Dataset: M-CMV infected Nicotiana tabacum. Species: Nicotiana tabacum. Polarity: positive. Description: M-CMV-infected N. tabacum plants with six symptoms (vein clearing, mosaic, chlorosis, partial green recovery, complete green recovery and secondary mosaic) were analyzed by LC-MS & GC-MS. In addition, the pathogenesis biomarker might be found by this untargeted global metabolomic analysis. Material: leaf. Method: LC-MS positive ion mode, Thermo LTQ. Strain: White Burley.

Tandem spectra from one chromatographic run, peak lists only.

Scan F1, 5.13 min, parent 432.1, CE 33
{415.2, 1000}

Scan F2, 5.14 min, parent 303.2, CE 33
{285.2, 1000}, {267.3, 190}, {257.2, 136}, {245.2, 92},
{243.3, 80}, {229.2, 65}, {227.2, 168}, {201.1, 41},
{181.2, 47}, {179.2, 40}, {175.1, 54}, {163.0, 104},
{161.2, 67}

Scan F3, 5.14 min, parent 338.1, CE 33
{322.8, 130}, {321.3, 219}, {320.3, 247}, {319.3, 1000},
{307.3, 144}, {305.2, 606}, {303.3, 465}, {302.6, 155},
{301.1, 182}, {291.7, 135}, {291.1, 133}, {283.5, 118},
{279.2, 108}, {245.2, 112}

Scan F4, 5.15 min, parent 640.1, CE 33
{478.3, 44}, {443.0, 1000}, {442.4, 176}, {354.9, 122},
{340.9, 84}, {253.1, 73}

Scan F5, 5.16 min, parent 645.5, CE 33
{484.4, 191}, {483.3, 1000}

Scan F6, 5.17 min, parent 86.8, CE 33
{86.9, 1000}, {85.9, 204}

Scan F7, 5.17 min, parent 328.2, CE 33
{310.3, 45}, {293.2, 355}, {275.1, 1000}, {257.3, 149},
{239.2, 155}, {235.3, 91}, {173.2, 163}, {171.0, 77},
{155.1, 146}

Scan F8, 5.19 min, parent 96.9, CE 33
{96.9, 1000}, {54.9, 7}

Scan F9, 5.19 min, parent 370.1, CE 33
{338.1, 115}, {321.3, 86}, {303.2, 1000}, {285.3, 73},
{197.1, 421}, {195.1, 61}, {161.0, 60}

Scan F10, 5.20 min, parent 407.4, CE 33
{376.4, 194}, {375.4, 1000}

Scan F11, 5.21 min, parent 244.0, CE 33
{226.0, 238}, {225.2, 56}, {209.1, 65}, {207.8, 120},
{191.0, 1000}, {152.9, 146}

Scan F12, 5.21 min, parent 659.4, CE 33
{498.4, 218}, {497.4, 1000}, {395.3, 59}

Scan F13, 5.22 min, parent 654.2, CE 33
{492.1, 52}, {457.1, 1000}, {456.4, 196}, {355.0, 189},
{253.2, 100}

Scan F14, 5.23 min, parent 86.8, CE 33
{86.9, 1000}, {86.0, 90}

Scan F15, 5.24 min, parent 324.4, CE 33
{306.5, 1000}, {305.5, 378}, {304.5, 57}, {288.3, 196},
{287.4, 183}, {286.5, 96}, {280.4, 86}, {261.3, 78},
{244.3, 58}, {239.3, 57}, {235.2, 57}, {221.3, 96},
{113.0, 86}, {99.9, 267}

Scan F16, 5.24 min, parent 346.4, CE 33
{346.4, 132}, {329.4, 312}, {328.2, 1000}, {327.4, 709},
{311.3, 347}, {303.4, 210}, {302.4, 365}, {285.4, 360},
{261.4, 255}, {242.3, 182}, {231.3, 214}, {179.4, 450},
{175.2, 177}, {149.1, 106}

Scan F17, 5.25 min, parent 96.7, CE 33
{96.9, 254}, {95.8, 1000}

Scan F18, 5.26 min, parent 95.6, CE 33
{96.0, 1000}, {94.9, 271}

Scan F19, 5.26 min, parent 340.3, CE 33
{322.1, 1000}, {305.2, 113}, {304.3, 112}, {287.2, 769},
{269.3, 156}, {261.2, 461}, {243.1, 192}, {229.3, 67},
{221.2, 50}, {203.2, 107}, {195.2, 44}, {177.2, 65}

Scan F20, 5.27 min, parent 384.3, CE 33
{338.1, 97}, {321.1, 78}, {303.1, 1000}, {285.3, 98},
{197.0, 527}, {195.1, 133}, {161.0, 97}

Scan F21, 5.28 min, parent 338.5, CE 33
{322.4, 132}, {321.3, 1000}, {319.3, 149}, {304.3, 96},
{303.3, 628}, {302.3, 66}, {301.1, 196}, {283.2, 61},
{268.5, 62}, {254.2, 76}, {240.4, 65}, {226.2, 68},
{212.2, 56}, {163.1, 66}

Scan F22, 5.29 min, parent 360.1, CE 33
{342.9, 1000}, {163.0, 144}

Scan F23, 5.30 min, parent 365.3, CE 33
{347.2, 42}, {244.1, 115}, {243.1, 1000}

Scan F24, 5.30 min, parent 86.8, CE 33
{86.9, 1000}, {86.1, 126}

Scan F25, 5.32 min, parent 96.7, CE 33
{96.9, 1000}, {94.9, 54}

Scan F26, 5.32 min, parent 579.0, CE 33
{301.2, 1000}

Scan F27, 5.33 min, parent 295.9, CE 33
{279.2, 79}, {278.3, 127}, {277.2, 678}, {263.3, 110},
{259.3, 49}, {250.9, 97}, {249.3, 43}, {232.9, 211},
{227.1, 1000}

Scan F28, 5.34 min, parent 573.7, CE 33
{556.3, 314}, {555.2, 1000}, {541.6, 369}, {540.9, 226},
{517.3, 185}, {505.3, 516}, {462.5, 214}, {437.5, 432},
{425.3, 189}, {383.5, 194}, {301.2, 265}, {295.1, 333},
{294.2, 490}, {293.2, 651}

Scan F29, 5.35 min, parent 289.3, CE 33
{271.2, 1000}, {270.5, 131}, {245.1, 47}, {231.2, 74},
{215.3, 93}

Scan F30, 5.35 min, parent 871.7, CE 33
{594.5, 326}, {593.5, 1000}, {592.7, 320}, {534.5, 186},
{533.4, 608}

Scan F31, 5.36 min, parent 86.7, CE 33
{86.9, 1000}, {86.0, 83}

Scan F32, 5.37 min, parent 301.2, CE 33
{283.4, 324}, {282.4, 1000}, {269.3, 41}, {245.1, 356},
{241.1, 51}

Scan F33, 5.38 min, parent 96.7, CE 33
{97.0, 176}, {95.8, 1000}

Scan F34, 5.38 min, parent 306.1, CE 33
{289.3, 1000}, {288.3, 364}, {287.3, 589}, {273.1, 161},
{271.4, 628}, {270.7, 104}, {269.3, 174}, {261.2, 51},
{259.2, 63}, {231.2, 50}, {229.1, 186}, {215.2, 65},
{181.1, 49}, {163.1, 80}

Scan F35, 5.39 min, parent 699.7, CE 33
{538.5, 283}, {537.5, 1000}, {365.2, 46}

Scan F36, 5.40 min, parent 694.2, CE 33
{677.4, 78}, {676.6, 78}, {675.4, 108}, {663.6, 1000},
{662.6, 103}, {659.5, 122}, {593.6, 174}, {499.6, 270},
{497.6, 177}, {483.5, 147}, {481.5, 130}, {469.3, 283},
{467.5, 203}, {287.3, 109}

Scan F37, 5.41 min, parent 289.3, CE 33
{271.2, 1000}, {245.3, 84}, {231.3, 353}, {215.2, 70},
{201.3, 43}, {161.1, 44}, {135.1, 49}, {133.1, 45}

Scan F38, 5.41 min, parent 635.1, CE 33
{618.6, 59}, {617.7, 61}, {616.6, 45}, {329.4, 1000}

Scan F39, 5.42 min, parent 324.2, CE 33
{307.3, 167}, {306.4, 1000}, {305.4, 552}, {295.2, 81},
{292.4, 89}, {291.1, 201}, {288.4, 91}, {286.4, 126},
{281.3, 92}, {277.2, 81}, {271.2, 131}, {258.4, 92},
{244.3, 72}, {100.0, 188}

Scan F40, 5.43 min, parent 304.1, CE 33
{287.0, 1000}, {286.3, 176}, {199.1, 228}

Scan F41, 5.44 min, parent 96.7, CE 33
{96.8, 1000}, {69.1, 1}

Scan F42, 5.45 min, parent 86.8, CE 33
{87.0, 1000}, {86.1, 65}

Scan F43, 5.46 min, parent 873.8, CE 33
{595.4, 69}, {594.4, 370}, {593.4, 1000}, {592.4, 115},
{534.5, 168}, {533.5, 470}

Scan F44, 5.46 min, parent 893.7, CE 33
{615.3, 81}, {540.4, 306}, {539.4, 1000}

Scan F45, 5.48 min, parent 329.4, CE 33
{312.3, 156}, {311.3, 1000}, {310.5, 240}, {296.6, 63},
{282.5, 102}, {269.1, 144}, {187.1, 368}

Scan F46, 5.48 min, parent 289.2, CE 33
{271.3, 1000}, {245.2, 94}, {233.2, 42}, {231.3, 245},
{215.2, 92}, {201.2, 47}, {179.1, 41}, {161.2, 48},
{135.1, 60}, {133.1, 55}, {123.0, 40}

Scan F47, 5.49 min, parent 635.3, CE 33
{329.3, 1000}

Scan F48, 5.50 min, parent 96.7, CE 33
{96.9, 109}, {95.8, 1000}

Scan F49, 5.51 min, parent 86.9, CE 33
{86.9, 1000}, {86.0, 80}

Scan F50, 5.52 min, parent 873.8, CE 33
{595.5, 83}, {594.5, 385}, {593.5, 1000}, {592.4, 130},
{534.4, 199}, {533.4, 463}

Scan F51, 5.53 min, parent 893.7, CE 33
{615.4, 78}, {540.4, 278}, {539.4, 1000}

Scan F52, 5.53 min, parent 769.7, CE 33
{520.4, 109}, {519.4, 411}, {492.5, 234}, {491.4, 1000}

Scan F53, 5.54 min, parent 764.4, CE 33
{729.5, 53}, {585.6, 1000}, {567.7, 174}

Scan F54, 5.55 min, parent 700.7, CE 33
{683.4, 1000}, {682.5, 130}, {681.4, 239}, {430.4, 119},
{429.4, 797}, {375.3, 62}, {358.4, 64}, {357.2, 415}

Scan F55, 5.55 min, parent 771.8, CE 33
{521.5, 70}, {520.4, 358}, {519.5, 349}, {493.5, 154},
{492.5, 900}, {491.5, 1000}

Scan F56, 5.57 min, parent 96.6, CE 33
{97.0, 137}, {95.8, 1000}

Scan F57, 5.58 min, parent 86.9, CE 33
{86.8, 1000}, {57.1, 1}, {55.0, 1}

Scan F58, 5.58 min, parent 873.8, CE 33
{595.5, 113}, {594.5, 578}, {593.6, 1000}, {592.7, 182},
{535.5, 70}, {534.5, 280}, {533.4, 463}

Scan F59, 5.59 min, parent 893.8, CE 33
{615.5, 75}, {540.4, 310}, {539.4, 1000}

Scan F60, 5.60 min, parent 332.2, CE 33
{315.2, 1000}, {269.2, 40}

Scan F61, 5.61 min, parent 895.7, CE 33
{615.4, 125}, {541.4, 72}, {540.4, 360}, {539.4, 1000}

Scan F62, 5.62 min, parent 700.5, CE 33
{683.4, 403}, {682.7, 201}, {681.3, 337}, {564.4, 45},
{563.4, 180}, {430.4, 223}, {429.4, 1000}, {428.8, 130},
{375.1, 77}, {358.3, 90}, {357.2, 506}, {339.4, 55},
{269.1, 75}

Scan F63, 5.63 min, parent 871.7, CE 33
{594.5, 293}, {593.5, 1000}, {592.6, 229}, {534.5, 184},
{533.5, 548}

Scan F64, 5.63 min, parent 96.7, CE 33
{96.9, 170}, {95.9, 1000}

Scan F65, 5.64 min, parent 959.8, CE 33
{797.8, 61}, {682.5, 276}, {681.5, 1000}, {519.5, 77}

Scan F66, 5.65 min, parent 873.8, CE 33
{595.4, 81}, {594.5, 406}, {593.4, 1000}, {592.4, 137},
{535.5, 47}, {534.5, 209}, {533.5, 463}

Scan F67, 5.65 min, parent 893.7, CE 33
{615.5, 66}, {540.5, 281}, {539.5, 1000}

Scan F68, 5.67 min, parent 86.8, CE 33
{86.9, 1000}, {86.1, 69}

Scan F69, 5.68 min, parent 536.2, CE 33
{519.2, 1000}, {518.5, 195}, {503.0, 818}, {478.6, 43},
{463.4, 193}, {462.6, 92}, {415.2, 47}, {298.8, 376},
{281.2, 973}

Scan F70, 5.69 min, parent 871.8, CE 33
{594.5, 306}, {593.5, 1000}, {592.6, 236}, {534.5, 171},
{533.5, 591}

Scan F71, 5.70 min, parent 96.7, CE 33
{96.9, 178}, {95.8, 1000}

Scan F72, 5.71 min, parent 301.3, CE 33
{284.4, 175}, {283.4, 1000}, {282.4, 176}, {272.4, 54},
{245.1, 194}

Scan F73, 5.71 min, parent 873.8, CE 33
{595.5, 79}, {594.5, 403}, {593.4, 1000}, {592.4, 126},
{535.5, 41}, {534.5, 186}, {533.4, 456}

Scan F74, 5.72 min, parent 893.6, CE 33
{615.3, 70}, {540.4, 281}, {539.3, 1000}

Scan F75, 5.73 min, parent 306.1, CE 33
{289.3, 1000}, {288.0, 56}, {271.4, 374}, {233.2, 222},
{231.3, 69}, {215.2, 137}, {205.2, 71}, {179.2, 55}

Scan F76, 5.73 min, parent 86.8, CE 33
{86.9, 1000}, {85.9, 76}

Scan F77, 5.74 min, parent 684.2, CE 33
{429.2, 1000}, {358.7, 195}, {355.2, 184}, {341.1, 437},
{325.1, 78}

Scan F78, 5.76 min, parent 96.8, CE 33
{96.9, 1000}, {55.0, 8}

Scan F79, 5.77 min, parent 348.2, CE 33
{331.2, 1000}

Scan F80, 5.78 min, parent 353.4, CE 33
{340.0, 104}, {335.1, 1000}, {321.0, 303}, {319.6, 383},
{317.6, 85}, {308.9, 190}, {306.7, 156}, {285.4, 94},
{263.1, 88}, {227.0, 179}, {217.9, 91}, {217.0, 276},
{135.0, 186}, {110.8, 268}

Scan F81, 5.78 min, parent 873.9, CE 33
{595.5, 69}, {594.5, 399}, {593.5, 1000}, {592.4, 132},
{535.5, 44}, {534.5, 196}, {533.5, 460}

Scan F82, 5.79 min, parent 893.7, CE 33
{615.4, 80}, {540.5, 311}, {539.5, 1000}

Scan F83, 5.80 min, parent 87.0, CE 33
{86.9, 1000}, {86.1, 96}

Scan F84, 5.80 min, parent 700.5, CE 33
{683.4, 1000}, {430.3, 44}, {429.4, 139}, {357.4, 62}

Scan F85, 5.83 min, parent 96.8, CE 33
{96.9, 134}, {95.9, 1000}

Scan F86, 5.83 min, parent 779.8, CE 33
{524.5, 188}, {523.5, 841}, {498.6, 218}, {497.5, 1000}

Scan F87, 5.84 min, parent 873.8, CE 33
{595.5, 72}, {594.5, 369}, {593.5, 1000}, {592.5, 126},
{534.4, 178}, {533.4, 452}

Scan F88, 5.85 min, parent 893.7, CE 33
{615.4, 71}, {540.4, 278}, {539.5, 1000}

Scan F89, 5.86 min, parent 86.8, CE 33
{86.8, 1000}, {68.9, 1}, {55.0, 1}

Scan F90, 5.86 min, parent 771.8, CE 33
{521.5, 60}, {520.5, 124}, {519.5, 475}, {494.6, 235},
{493.4, 1000}, {491.5, 164}

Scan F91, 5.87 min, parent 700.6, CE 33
{683.4, 1000}, {682.7, 182}, {681.4, 160}, {430.5, 71},
{429.5, 511}, {428.8, 52}, {375.3, 64}, {357.3, 229}
